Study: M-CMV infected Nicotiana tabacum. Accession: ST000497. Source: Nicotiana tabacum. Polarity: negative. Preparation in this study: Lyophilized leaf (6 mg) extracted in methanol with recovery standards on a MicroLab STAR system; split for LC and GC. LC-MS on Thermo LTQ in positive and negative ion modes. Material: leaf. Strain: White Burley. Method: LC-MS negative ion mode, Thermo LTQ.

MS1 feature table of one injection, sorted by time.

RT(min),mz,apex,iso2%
4.63,566.5,1.1e3,-
4.63,316.2,7.8e2,-
4.63,646.5,7.8e2,-
4.63,773.4,7.6e2,-
4.63,627.5,7.1e2,-
4.64,642.4,9.7e2,-
4.64,596.5,8.5e2,-
4.64,266.3,8.3e2,-
4.64,289.1,8.0e2,-
4.65,377.3,2.9e3,-
4.65,661.4,1.2e3,-
4.65,639.3,8.5e2,-
4.65,572.8,8.0e2,-
4.65,323.3,3.5e3,-
4.65,405.1,2.0e3,-
4.65,357.3,1.8e3,-
4.65,562.4,1.8e3,-
4.65,175.1,1.4e3,-
4.65,437.2,1.3e3,-
4.65,564.4,9.7e2,-
4.65,350.6,8.5e2,-
4.65,724.4,7.2e2,-
4.66,393.2,2.8e3,-
4.66,174.2,2.7e3,-
4.66,351.3,2.3e3,-
4.66,344.3,1.2e3,-
4.66,546.3,1.1e3,-
4.66,388.3,7.4e2,-
4.66,665.4,7.3e2,-
4.67,307.3,4.3e3,-
4.67,747.4,2.2e3,27
4.67,641.3,1.3e3,-
4.67,605.3,8.6e2,-
4.67,592.4,8.0e2,-
4.68,699.1,2.7e3,-
4.68,563.4,1.6e3,-
4.68,668.3,7.6e2,-
4.69,217.2,4.2e3,-
4.69,555.4,1.9e3,-
4.69,463.4,1.7e3,-
4.69,528.5,1.1e3,-
4.69,503.4,7.4e2,-
4.69,209.1,4.9e3,-
4.69,698.6,1.3e3,-
4.69,683.5,1.1e3,-
4.69,560.6,1.0e3,-
4.69,394.3,8.4e2,-
4.70,453.3,3.1e3,-
4.70,459.3,1.8e3,-
4.70,644.4,7.6e2,-
4.71,197.3,5.9e3,-
4.71,397.3,3.7e3,-
4.71,565.3,1.8e3,-
4.71,375.1,8.8e2,-
4.72,251.1,3.2e3,-
4.72,439.4,1.2e3,-
4.72,479.2,1.0e3,-
4.72,349.1,8.3e2,-
4.72,334.3,7.4e2,-
4.73,715.1,6.7e3,-
4.73,187.1,4.9e3,-
4.73,591.2,1.4e3,-
4.73,524.6,1.4e3,-
4.73,268.4,9.4e2,-
4.73,387.1,7.9e2,-
4.74,547.3,2.3e3,-
4.74,160.3,2.2e3,-
4.74,523.4,1.9e3,-
4.74,714.5,1.4e3,-
4.74,549.5,1.3e3,-
4.74,82.2,9.5e2,-
4.74,497.1,8.6e2,-
4.74,270.3,4.6e3,-
4.74,90.2,2.5e3,-
4.74,586.3,1.9e3,-
4.74,271.3,1.8e3,-
4.74,473.2,1.4e3,-
4.74,261.2,1.1e3,-
4.74,652.7,1.1e3,-
4.74,672.3,9.2e2,-
4.74,478.4,8.9e2,-
4.74,631.3,8.2e2,-
4.74,651.9,7.1e2,-
4.75,329.3,7.1e3,-
4.75,569.0,5.1e3,-
4.75,521.3,4.7e3,-
4.75,904.2,2.2e3,-
4.75,417.3,1.9e3,-
4.75,567.4,1.3e3,-
4.75,402.4,1.3e3,-
4.75,537.1,1.1e3,-
4.75,618.6,1.1e3,-
4.75,621.6,1.1e3,-
4.75,746.1,1.0e3,-
4.75,610.5,9.6e2,-
4.75,712.0,8.0e2,-
4.75,430.4,7.8e2,-
4.75,777.5,7.6e2,-
4.75,734.5,7.5e2,-
4.75,638.8,7.4e2,-
4.75,713.5,7.1e2,-
4.76,328.4,4.4e3,-
4.76,305.2,3.9e3,-
4.76,287.2,1.7e3,-
4.76,489.2,1.7e3,-
4.76,333.3,1.3e3,-
4.76,568.5,1.2e3,-
4.76,350.2,7.8e2,-
4.76,362.3,7.1e2,-
4.77,343.3,3.7e3,-
4.77,306.3,3.5e3,-
4.78,214.2,1.1e3,-
4.78,733.1,8.2e2,-
4.78,648.8,7.9e2,-
4.78,620.9,7.1e2,-
4.78,374.4,2.6e3,-
4.78,356.4,1.6e3,-
4.78,655.3,7.1e2,-
4.79,357.2,2.4e3,-
4.79,206.4,1.2e3,-
4.79,731.4,8.5e2,-
4.79,224.2,7.8e2,-
4.80,307.3,2.9e3,-
4.80,321.3,1.7e3,-
4.80,322.3,9.6e2,-
4.81,526.7,8.7e2,-
4.82,577.4,7.2e2,-
4.82,442.4,7.2e2,-
4.82,343.2,3.3e3,-
4.82,575.3,2.2e3,-
4.83,508.2,2.6e3,-
4.83,510.2,2.3e3,-
4.83,758.6,9.4e2,-
4.83,425.3,9.3e2,-
4.83,647.4,7.1e2,-
4.84,387.1,4.1e3,-
4.84,403.3,2.9e3,-
4.84,571.4,1.3e3,-
4.84,671.6,9.6e2,-
4.84,915.5,7.6e2,-
4.84,757.4,7.1e2,-
4.85,347.2,2.5e3,-
4.85,409.2,2.2e3,-
4.85,348.5,1.2e3,-
4.85,637.1,1.1e3,-
4.85,614.3,1.1e3,-
4.85,426.4,8.1e2,-
4.85,606.7,7.7e2,-
4.85,638.7,7.1e2,-
4.86,291.3,1.1e3,-
4.86,543.6,8.5e2,-
4.86,204.2,8.5e2,-
4.86,464.4,7.9e2,-
4.86,393.3,3.4e3,-
4.86,924.3,2.0e3,-
4.86,259.2,8.2e2,-
4.87,521.4,5.9e3,-
4.87,584.3,2.0e3,-
4.87,440.4,1.4e3,-
4.87,659.4,7.5e2,-
4.87,554.4,7.3e2,-
4.87,496.4,7.1e2,-
4.88,550.4,2.1e3,-
4.88,619.6,2.0e3,-
4.88,441.3,1.2e3,-
4.88,504.4,9.1e2,-
4.88,705.3,8.3e2,-
4.88,670.6,7.8e2,-
4.88,604.5,7.1e2,-
4.89,505.4,3.2e3,-
4.89,197.2,3.2e3,-
4.89,425.0,2.9e3,-
4.89,413.4,2.8e3,-
4.89,482.6,2.7e3,-
4.89,890.2,2.6e3,-
4.89,474.4,1.6e3,-
4.89,551.3,1.4e3,-
4.89,789.4,1.4e3,-
4.89,424.4,1.3e3,-
4.89,475.2,8.9e2,-
4.89,655.3,8.4e2,-
4.89,702.6,8.1e2,-
4.89,416.4,7.7e2,-
4.90,380.2,2.6e3,-
4.90,382.2,2.5e3,-
4.90,423.3,2.3e3,-
4.90,228.4,1.6e3,-
4.90,471.4,7.9e2,-
4.90,491.2,4.9e3,-
4.90,160.4,2.8e3,-
4.90,499.3,2.7e3,-
4.90,433.3,2.2e3,-
4.90,456.4,1.5e3,-
4.90,316.3,9.9e2,-
4.90,687.4,9.0e2,-
4.90,590.4,7.8e2,-
4.90,494.4,7.6e2,-
4.91,320.4,1.8e3,-
4.91,201.2,1.5e3,-
4.91,675.4,8.5e2,-
